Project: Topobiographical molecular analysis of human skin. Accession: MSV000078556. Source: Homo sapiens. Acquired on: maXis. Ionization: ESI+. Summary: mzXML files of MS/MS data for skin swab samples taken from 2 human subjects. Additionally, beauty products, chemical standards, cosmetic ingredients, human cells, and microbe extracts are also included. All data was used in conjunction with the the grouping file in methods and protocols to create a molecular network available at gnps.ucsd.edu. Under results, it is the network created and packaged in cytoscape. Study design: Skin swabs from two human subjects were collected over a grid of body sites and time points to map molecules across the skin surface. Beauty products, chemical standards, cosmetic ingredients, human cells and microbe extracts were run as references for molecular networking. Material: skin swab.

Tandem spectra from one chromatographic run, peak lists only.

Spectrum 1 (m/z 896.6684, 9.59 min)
115.0741 150
115.1111 134
117.0925 138
123.9412 88
173.1549 159
175.1301 150
186.1222 100
232.1923 96
233.1733 100
251.1448 84
289.2373 146
291.2146 88
311.2236 88
316.2047 96
405.3245 121
407.2945 125
555.7108 92
638.7103 105
698.4732 92
730.0124 92
893.2920 109
896.6749 999

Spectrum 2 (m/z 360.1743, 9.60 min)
105.0328 261
106.0376 85
107.9666 187
123.9411 74
149.0592 74
163.0746 999
164.0797 290
190.8991 78
226.9508 49

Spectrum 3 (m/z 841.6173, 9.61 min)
115.1117 144
173.1532 239
175.1327 150
214.1587 144
231.1976 141
233.1797 101
255.1653 72
259.9065 69
307.7486 72
311.2182 98
337.0988 95
369.2591 98
429.2912 72
501.3097 72
546.4135 75
575.4121 78
837.9609 150
838.6359 999
838.9560 72
839.1376 910
839.6375 432
841.6127 668

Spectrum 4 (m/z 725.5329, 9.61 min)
115.0761 96
115.1110 104
117.0906 81
173.1510 73
175.1338 76
233.1683 94
269.7124 58
269.8643 58
328.2672 58
337.1038 119
337.2687 76
345.9149 58
505.3420 96
561.3960 61
714.0331 83
715.5323 68
721.5439 61
721.8784 61
722.5494 751
723.0550 999
723.5569 392
725.5352 465

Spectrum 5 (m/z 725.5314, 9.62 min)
107.9673 41
115.0761 54
115.1119 72
117.0909 72
118.0973 33
173.1514 81
174.1538 46
215.1430 31
231.1949 108
298.7434 34
301.2205 31
330.2402 37
475.9443 35
715.0406 71
716.5081 35
719.5152 47
722.0757 35
722.1682 34
722.5498 999
723.0554 602
723.5537 361
725.5289 451

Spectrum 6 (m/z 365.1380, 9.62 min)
107.9643 17
148.9742 25
149.0203 26
158.9618 23
173.9851 23
185.8935 31
197.9791 27
243.0999 20
282.9042 23
303.0855 27
365.1349 999

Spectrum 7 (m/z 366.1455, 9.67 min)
129.9826 999
151.0978 956
243.1000 912
261.1132 912

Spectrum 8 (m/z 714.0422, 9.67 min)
115.1109 124
159.1364 102
173.1537 385
175.1302 88
231.1943 168
232.1964 93
233.1741 134
234.1766 78
249.2015 97
269.7204 168
289.2368 139
298.7374 139
327.7584 175
330.2444 93
347.2847 80
385.8067 83
415.3294 83
425.3066 97
711.0148 78
711.5663 129
711.8891 105
714.0401 999

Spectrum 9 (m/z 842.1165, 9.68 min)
115.1122 128
117.0910 224
173.1526 220
175.1321 59
185.1336 75
231.1946 159
233.1725 63
289.2401 59
313.1964 75
369.2601 63
795.5443 94
838.4891 96
838.6358 904
839.0681 57
839.1340 999
839.4688 59
839.6384 869
839.8701 92
839.9243 61
840.1365 291
840.4382 61
842.1181 559

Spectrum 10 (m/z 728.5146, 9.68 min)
115.1129 37
117.0910 41
173.1537 91
174.1565 19
197.1089 21
231.1959 33
243.1754 24
289.2404 18
369.2595 18
429.2810 27
485.3344 19
717.0154 31
717.5242 30
724.5590 17
724.9362 21
725.0294 727
725.5325 999
726.0328 567
726.5369 171
726.7045 16
726.9250 17
728.5106 244

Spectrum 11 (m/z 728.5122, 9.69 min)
115.1114 32
173.1532 56
231.1957 35
233.1774 13
243.1775 13
289.2377 15
301.2207 15
369.2612 12
371.2432 17
543.3929 16
716.5143 13
717.5170 18
724.5540 31
725.0327 589
725.1779 12
725.2958 12
725.5338 999
726.0349 472
726.4398 17
726.5367 220
728.5121 183

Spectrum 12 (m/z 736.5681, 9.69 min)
108.0847 98
135.1076 94
171.1442 107
175.1310 192
184.8959 107
232.1933 128
234.1789 102
310.3148 94
337.1105 98
370.8128 98
390.8469 107
447.3160 94
570.0068 107
650.8835 111
732.5139 98
733.0171 371
733.5222 418
733.7574 111
734.0166 444
734.5151 132
735.0262 179
736.5692 999

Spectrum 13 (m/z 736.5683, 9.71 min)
157.1228 76
173.1514 135
193.1505 67
194.1188 67
231.1932 129
243.9416 67
324.3176 65
371.2431 67
413.7707 73
516.1360 73
634.1876 67
714.1682 67
732.9193 73
733.0220 154
733.5223 306
733.7415 65
733.8816 65
734.0208 334
734.2137 65
734.5206 98
734.7990 67
736.5701 999

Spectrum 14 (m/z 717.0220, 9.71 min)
115.1116 363
117.0897 239
118.0978 81
173.1535 461
174.1556 185
175.1344 145
231.1960 395
233.1733 291
234.1834 79
269.7194 172
289.2365 93
298.7397 166
327.7590 141
330.2358 81
347.2758 129
426.3002 83
443.8524 83
713.2242 89
714.0374 999
714.5368 683
715.0435 430
717.0193 245

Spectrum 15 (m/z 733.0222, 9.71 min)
115.1133 211
118.0956 101
127.1515 101
173.1526 221
175.1258 101
231.1984 202
233.1699 187
283.7319 106
331.1851 110
367.2343 110
407.3333 106
426.8011 115
444.3398 110
532.7726 130
714.0424 106
728.0504 163
729.0142 480
729.5195 283
729.8530 120
730.5389 230
730.8972 163
733.0187 999

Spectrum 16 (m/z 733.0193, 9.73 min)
115.1110 241
117.0906 166
173.1512 375
175.1358 91
233.1703 130
233.2057 87
271.1248 87
308.8553 87
337.1003 87
338.1040 87
426.1841 95
467.8382 142
675.4930 87
685.7110 91
706.4141 111
728.5229 115
729.0141 656
729.5157 379
730.0098 205
730.1356 99
730.5219 229
733.0181 999

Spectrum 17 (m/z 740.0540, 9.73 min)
173.1514 106
174.1558 85
227.2089 85
231.2020 92
244.1676 89
269.8725 81
405.8688 89
407.3121 81
418.6572 89
429.2927 85
558.8128 81
720.7243 110
729.0320 120
735.9956 103
736.3699 163
736.4944 248
736.5656 776
737.0704 999
737.5717 524
738.0701 273
738.2341 85
740.0465 276

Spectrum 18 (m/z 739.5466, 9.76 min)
107.9681 69
115.1131 69
173.1524 72
231.1939 72
332.8250 59
367.2596 64
375.8748 61
554.3610 69
570.3770 59
714.5269 96
729.0449 72
735.5048 107
735.8425 64
735.9975 163
736.1859 67
736.2722 61
736.4929 198
736.5690 532
737.0018 142
737.0693 999
737.5732 427
739.5483 430

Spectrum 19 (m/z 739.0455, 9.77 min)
115.1101 104
117.0909 134
135.1005 70
173.1528 158
175.1324 97
231.1882 64
235.9190 64
269.7159 76
400.3207 67
407.0436 70
714.5352 116
728.5522 70
733.8855 76
735.4924 231
735.8840 76
735.9994 411
736.5114 207
736.5681 877
736.8508 104
737.0716 999
737.2742 88
739.0438 502

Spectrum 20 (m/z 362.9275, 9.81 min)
105.0329 841
123.9501 333
158.9634 999
163.0750 719
164.0775 473
165.0811 421
226.9505 543

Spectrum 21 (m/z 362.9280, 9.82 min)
105.0334 423
107.9634 226
158.9644 306
163.0757 999
164.0790 139
165.0835 160
179.0967 197
192.9510 175
226.9529 292
227.9527 160
229.0496 182
359.3172 182
361.1360 146

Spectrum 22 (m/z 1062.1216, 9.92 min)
98.0702 67
112.0862 195
113.0844 64
140.9534 61
140.9888 56
141.1131 999
142.1166 234
214.9169 45
362.8844 45
672.5037 77
783.8546 51
963.5966 37
